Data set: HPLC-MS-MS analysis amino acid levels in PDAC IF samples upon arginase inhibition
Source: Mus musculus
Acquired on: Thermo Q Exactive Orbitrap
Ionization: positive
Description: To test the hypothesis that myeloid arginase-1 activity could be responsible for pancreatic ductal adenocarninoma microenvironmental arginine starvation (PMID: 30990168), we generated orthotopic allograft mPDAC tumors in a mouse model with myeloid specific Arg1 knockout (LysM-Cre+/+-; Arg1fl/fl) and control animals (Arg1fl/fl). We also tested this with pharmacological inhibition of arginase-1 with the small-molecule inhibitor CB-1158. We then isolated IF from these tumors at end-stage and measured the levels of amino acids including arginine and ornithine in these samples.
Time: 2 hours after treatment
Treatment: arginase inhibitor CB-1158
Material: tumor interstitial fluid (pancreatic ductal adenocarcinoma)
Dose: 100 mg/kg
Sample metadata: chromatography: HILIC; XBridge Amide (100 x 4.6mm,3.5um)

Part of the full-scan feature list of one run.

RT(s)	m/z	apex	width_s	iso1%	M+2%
486	205.068	4.0e5	9	-	-
486	269.039	2.8e5	9	-	-
486	377.091	1.6e5	10	-	-
486	115.490	1.4e5	4	-	-
486	177.134	1.4e5	13	-	-
486	116.655	1.3e5	11	-	-
486	275.159	1.2e5	10	-	-
486	122.715	1.2e5	10	-	-
486	121.458	1.1e5	6	-	-
486	271.052	7.9e4	13	-	-
486	221.042	7.2e4	9	-	-
486	393.065	5.4e4	10	-	-
486	140.071	5.2e4	12	-	-
486	133.099	4.4e4	13	-	-
487	176.092	5.1e4	20	-	-
488	186.106	7.9e5	13	10	6
488	127.032	2.2e5	13	-	-
488	76.076	9.5e4	54	-	-
488	253.075	4.4e4	7	-	-
488	141.048	4.0e4	13	-	-
488	112.050	3.4e4	17	-	-
490	203.052	5.6e5	12	7	-
490	219.026	4.6e5	14	8	-
490	263.073	3.1e5	13	-	-
490	262.081	2.5e5	7	-	-
490	459.183	2.3e5	9	-	-
490	196.097	2.1e5	10	-	-
490	318.190	2.0e5	9	-	-
490	231.093	1.9e5	13	-	-
490	481.165	1.9e5	10	-	-
490	497.139	1.6e5	9	-	-
490	110.060	1.2e5	26	-	-
490	224.062	1.0e5	10	-	-
490	293.063	1.0e5	10	-	-
490	207.099	9.0e4	10	-	-
490	112.112	7.8e4	26	-	-
490	82.945	7.5e4	20	-	-
490	378.132	7.2e4	12	-	-
490	277.089	6.8e4	12	-	-
490	448.105	6.6e4	6	-	-
490	180.069	6.4e4	10	-	-
490	121.974	5.2e4	13	-	-
490	436.253	5.2e4	14	-	-
490	120.069	5.1e4	25	-	-
490	212.276	4.7e4	14	-	-
490	170.117	4.0e4	10	-	-
490	111.055	3.8e4	19	-	-
491	279.047	2.1e5	14	-	-
491	246.107	1.7e5	9	-	-
491	288.148	1.5e5	13	-	-
491	259.092	1.5e5	10	-	-
491	174.087	1.3e5	16	-	-
491	278.080	7.6e4	7	-	-
491	107.074	5.8e4	13	-	-
491	157.061	3.9e4	13	-	-
493	198.097	4.2e5	15	-	-
493	211.105	3.5e5	10	-	-
493	215.139	2.3e5	20	-	-
493	224.125	2.3e5	9	-	-
493	102.091	1.6e5	26	-	-
493	252.144	1.4e5	23	-	-
493	320.065	1.4e5	15	-	-
493	104.094	1.3e5	12	-	-
493	346.331	1.2e5	25	23	-
493	244.079	8.5e4	9	-	-
493	206.048	8.3e4	9	-	-
493	339.059	7.8e4	16	-	-
493	316.175	7.0e4	9	-	-
493	358.269	7.0e4	9	-	-
493	210.132	6.8e4	7	-	-
493	248.976	5.2e4	7	-	-
493	165.087	4.9e4	16	-	-
493	219.122	4.6e4	19	-	-
493	154.215	4.1e4	13	-	-
493	210.267	4.1e4	17	-	-
493	203.102	3.8e4	12	-	-
494	189.123	7.7e5	10	-	-
494	120.102	7.4e5	20	7	-
494	131.118	6.6e5	27	-	-
494	194.117	5.6e5	20	-	-
494	257.233	4.9e5	43	-	-
494	227.079	4.8e5	9	10	-
494	164.128	4.2e5	17	-	-
494	129.138	4.0e5	23	7	-
494	180.086	3.7e5	22	-	-
494	106.086	2.9e5	14	-	-
494	279.038	2.9e5	17	-	-
494	211.273	2.8e5	23	-	-
494	143.081	2.2e5	14	13	-
494	246.206	1.9e5	23	-	-
494	184.090	1.5e5	16	-	-
494	89.107	1.5e5	17	-	-
494	262.201	1.2e5	19	-	-
494	264.950	9.7e4	9	-	-
494	198.052	8.9e4	10	-	-
494	228.973	8.6e4	7	-	-
494	247.140	8.3e4	9	-	-
494	263.061	7.9e4	16	-	-
494	375.097	7.0e4	12	-	-
494	150.077	7.0e4	13	-	-
